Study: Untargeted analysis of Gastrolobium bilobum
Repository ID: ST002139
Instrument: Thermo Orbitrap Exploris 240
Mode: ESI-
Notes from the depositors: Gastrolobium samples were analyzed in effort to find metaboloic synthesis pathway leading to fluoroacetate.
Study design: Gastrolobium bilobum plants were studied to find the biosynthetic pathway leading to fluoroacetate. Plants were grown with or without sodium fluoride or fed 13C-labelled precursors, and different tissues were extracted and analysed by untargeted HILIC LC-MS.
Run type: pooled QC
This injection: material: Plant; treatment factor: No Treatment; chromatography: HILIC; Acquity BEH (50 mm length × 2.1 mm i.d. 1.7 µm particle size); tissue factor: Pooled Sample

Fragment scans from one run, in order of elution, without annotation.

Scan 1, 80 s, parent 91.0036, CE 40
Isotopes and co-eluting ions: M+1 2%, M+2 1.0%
peak_mz <- c(44.998)
abundance <- c(999)

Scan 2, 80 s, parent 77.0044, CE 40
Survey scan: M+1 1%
peak_mz <- c(77.004, 56.998)
abundance <- c(999, 7)

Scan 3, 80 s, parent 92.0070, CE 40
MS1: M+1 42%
peak_mz <- c(44.998, 46.002, 59.975)
abundance <- c(999, 989, 19)

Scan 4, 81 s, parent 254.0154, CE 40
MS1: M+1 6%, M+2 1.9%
peak_mz <- c(61.988, 202.079, 203.082)
abundance <- c(999, 67, 11)

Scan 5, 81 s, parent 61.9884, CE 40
peak_mz <- c(61.988)
abundance <- c(999)

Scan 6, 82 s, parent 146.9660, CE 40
peak_mz <- c(61.988, 102.932, 146.966, 100.934, 102.948, 85.030, 103.040, 57.035, 58.959, 101.061)
abundance <- c(999, 126, 73, 28, 25, 20, 15, 13, 13, 12)

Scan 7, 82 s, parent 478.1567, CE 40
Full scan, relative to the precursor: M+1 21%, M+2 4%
peak_mz <- c(61.988, 202.079)
abundance <- c(999, 57)

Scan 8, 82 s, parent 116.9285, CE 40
peak_mz <- c(116.929, 99.926, 73.030, 99.009, 89.024)
abundance <- c(999, 133, 44, 7, 7)

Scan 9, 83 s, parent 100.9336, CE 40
peak_mz <- c(100.934, 83.931)
abundance <- c(999, 9)

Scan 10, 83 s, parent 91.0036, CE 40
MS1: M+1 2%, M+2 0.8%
peak_mz <- c(44.998)
abundance <- c(999)

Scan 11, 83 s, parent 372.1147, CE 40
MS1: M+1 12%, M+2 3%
peak_mz <- c(61.988, 202.079, 147.066, 203.082)
abundance <- c(999, 117, 41, 15)

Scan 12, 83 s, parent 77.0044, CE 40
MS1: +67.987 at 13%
peak_mz <- c(77.004)
abundance <- c(999)

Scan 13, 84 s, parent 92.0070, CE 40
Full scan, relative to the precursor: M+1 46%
peak_mz <- c(46.002, 44.998)
abundance <- c(999, 967)

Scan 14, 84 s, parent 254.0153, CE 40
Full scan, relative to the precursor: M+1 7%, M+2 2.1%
peak_mz <- c(61.988, 202.079)
abundance <- c(999, 59)

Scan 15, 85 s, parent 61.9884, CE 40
peak_mz <- c(61.988)
abundance <- c(999)

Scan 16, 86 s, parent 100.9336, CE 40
peak_mz <- c(100.934, 83.931)
abundance <- c(999, 10)

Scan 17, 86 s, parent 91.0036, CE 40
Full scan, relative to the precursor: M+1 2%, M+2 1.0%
peak_mz <- c(44.998)
abundance <- c(999)

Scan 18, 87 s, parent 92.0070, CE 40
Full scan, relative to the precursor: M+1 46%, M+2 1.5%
peak_mz <- c(46.002, 44.998, 59.996, 56.065)
abundance <- c(999, 860, 22, 18)

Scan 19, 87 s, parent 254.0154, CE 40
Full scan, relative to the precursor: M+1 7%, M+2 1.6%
peak_mz <- c(61.988, 202.079, 203.083)
abundance <- c(999, 151, 23)

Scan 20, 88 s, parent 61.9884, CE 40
peak_mz <- c(61.988)
abundance <- c(999)

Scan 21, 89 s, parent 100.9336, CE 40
peak_mz <- c(100.934, 83.931)
abundance <- c(999, 10)

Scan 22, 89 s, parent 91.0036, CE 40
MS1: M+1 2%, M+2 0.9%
peak_mz <- c(44.998)
abundance <- c(999)

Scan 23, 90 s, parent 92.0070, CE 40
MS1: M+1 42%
peak_mz <- c(46.002, 44.998, 54.385, 55.828, 55.699)
abundance <- c(999, 865, 19, 18, 18)

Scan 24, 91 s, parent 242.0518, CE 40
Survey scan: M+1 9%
peak_mz <- c(61.988, 202.079, 203.082)
abundance <- c(999, 262, 41)

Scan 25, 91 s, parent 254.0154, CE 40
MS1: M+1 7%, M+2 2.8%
peak_mz <- c(61.988, 202.079, 203.083)
abundance <- c(999, 127, 27)

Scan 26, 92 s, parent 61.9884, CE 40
peak_mz <- c(61.988)
abundance <- c(999)

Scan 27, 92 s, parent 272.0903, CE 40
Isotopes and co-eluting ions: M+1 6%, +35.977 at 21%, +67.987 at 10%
peak_mz <- c(135.031, 272.090, 202.079, 135.052, 92.026, 108.020, 203.083)
abundance <- c(999, 623, 109, 29, 23, 16, 12)

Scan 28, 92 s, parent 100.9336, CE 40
peak_mz <- c(100.934, 83.931)
abundance <- c(999, 11)

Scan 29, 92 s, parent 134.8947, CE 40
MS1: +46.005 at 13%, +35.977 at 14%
peak_mz <- c(134.895, 99.926)
abundance <- c(999, 20)

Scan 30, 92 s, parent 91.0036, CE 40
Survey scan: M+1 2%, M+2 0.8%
peak_mz <- c(44.998)
abundance <- c(999)

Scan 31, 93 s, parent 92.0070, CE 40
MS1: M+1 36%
peak_mz <- c(46.002, 44.998, 52.312, 42.381)
abundance <- c(999, 972, 21, 17)

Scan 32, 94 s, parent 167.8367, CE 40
peak_mz <- c(126.881, 102.957, 88.616, 52.924, 66.236, 75.567, 60.529)
abundance <- c(999, 137, 100, 86, 80, 75, 68)

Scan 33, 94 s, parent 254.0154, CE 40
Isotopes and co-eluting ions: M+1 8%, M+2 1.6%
peak_mz <- c(61.988, 202.079, 203.082)
abundance <- c(999, 132, 22)

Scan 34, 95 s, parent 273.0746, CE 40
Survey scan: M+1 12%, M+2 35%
peak_mz <- c(202.079, 116.929, 203.082, 273.075, 56.959)
abundance <- c(999, 490, 122, 113, 31)

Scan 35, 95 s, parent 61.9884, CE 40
peak_mz <- c(61.988)
abundance <- c(999)

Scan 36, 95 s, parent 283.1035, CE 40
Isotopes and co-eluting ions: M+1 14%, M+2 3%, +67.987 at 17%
peak_mz <- c(202.079, 268.039, 237.097, 203.082, 59.014, 139.831, 74.025, 150.869, 81.997, 65.084, 61.988)
abundance <- c(999, 278, 154, 131, 49, 36, 36, 34, 34, 32, 32)

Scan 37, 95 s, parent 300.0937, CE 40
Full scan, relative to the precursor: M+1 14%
peak_mz <- c(245.879, 61.988, 202.079, 263.889, 243.882, 143.865, 261.892, 235.859, 141.868, 112.986, 279.857, 179.842, 222.849, 281.852, 203.083, 187.838, 233.862, 217.848, 220.854, 205.848, 161.876, 68.996, 184.876, 202.888, 185.840, 187.943, 159.880, 225.915)
abundance <- c(999, 749, 683, 551, 510, 334, 262, 242, 210, 208, 195, 181, 179, 145, 128, 100, 99, 98, 94, 90, 82, 79, 75, 73, 66, 60, 59, 54)

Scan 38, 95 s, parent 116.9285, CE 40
peak_mz <- c(116.929, 99.926, 73.030, 89.025, 42.019)
abundance <- c(999, 115, 52, 7, 5)

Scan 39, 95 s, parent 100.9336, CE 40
peak_mz <- c(100.934, 83.931)
abundance <- c(999, 8)

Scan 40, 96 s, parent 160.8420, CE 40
peak_mz <- c(160.842, 160.807, 160.892, 160.870)
abundance <- c(999, 10, 10, 6)

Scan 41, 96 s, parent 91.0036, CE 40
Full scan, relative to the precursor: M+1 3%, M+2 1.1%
peak_mz <- c(44.998)
abundance <- c(999)

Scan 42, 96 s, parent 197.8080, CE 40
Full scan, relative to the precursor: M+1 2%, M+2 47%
peak_mz <- c(162.839, 197.808, 160.842, 162.803)
abundance <- c(999, 989, 369, 11)

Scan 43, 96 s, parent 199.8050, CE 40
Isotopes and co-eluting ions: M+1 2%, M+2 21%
peak_mz <- c(199.805, 162.839, 164.836)
abundance <- c(999, 712, 663)

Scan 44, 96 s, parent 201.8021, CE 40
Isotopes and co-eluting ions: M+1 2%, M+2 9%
peak_mz <- c(164.836, 201.802, 166.833, 184.877)
abundance <- c(999, 956, 300, 12)

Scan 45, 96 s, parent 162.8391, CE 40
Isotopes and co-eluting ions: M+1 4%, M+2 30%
peak_mz <- c(162.839, 118.993, 127.026)
abundance <- c(999, 28, 7)

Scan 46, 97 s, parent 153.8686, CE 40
peak_mz <- c(153.869, 118.900)
abundance <- c(999, 9)

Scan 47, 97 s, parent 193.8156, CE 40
peak_mz <- c(158.847, 193.815, 156.848, 70.946, 147.903, 103.913)
abundance <- c(999, 750, 46, 15, 13, 12)

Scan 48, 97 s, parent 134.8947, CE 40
peak_mz <- c(134.895, 99.926)
abundance <- c(999, 25)

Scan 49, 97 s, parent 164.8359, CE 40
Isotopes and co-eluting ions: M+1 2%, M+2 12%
peak_mz <- c(164.836, 164.800, 164.886)
abundance <- c(999, 8, 6)

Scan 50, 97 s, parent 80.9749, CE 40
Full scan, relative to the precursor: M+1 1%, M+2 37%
peak_mz <- c(80.975, 44.998, 40.104, 63.718, 60.150)
abundance <- c(999, 293, 79, 73, 72)

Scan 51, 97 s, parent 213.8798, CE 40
peak_mz <- c(177.903, 202.079, 159.893, 213.880, 123.876, 169.881, 203.083, 175.909, 168.874, 124.884)
abundance <- c(999, 104, 95, 40, 25, 20, 15, 15, 14, 14)
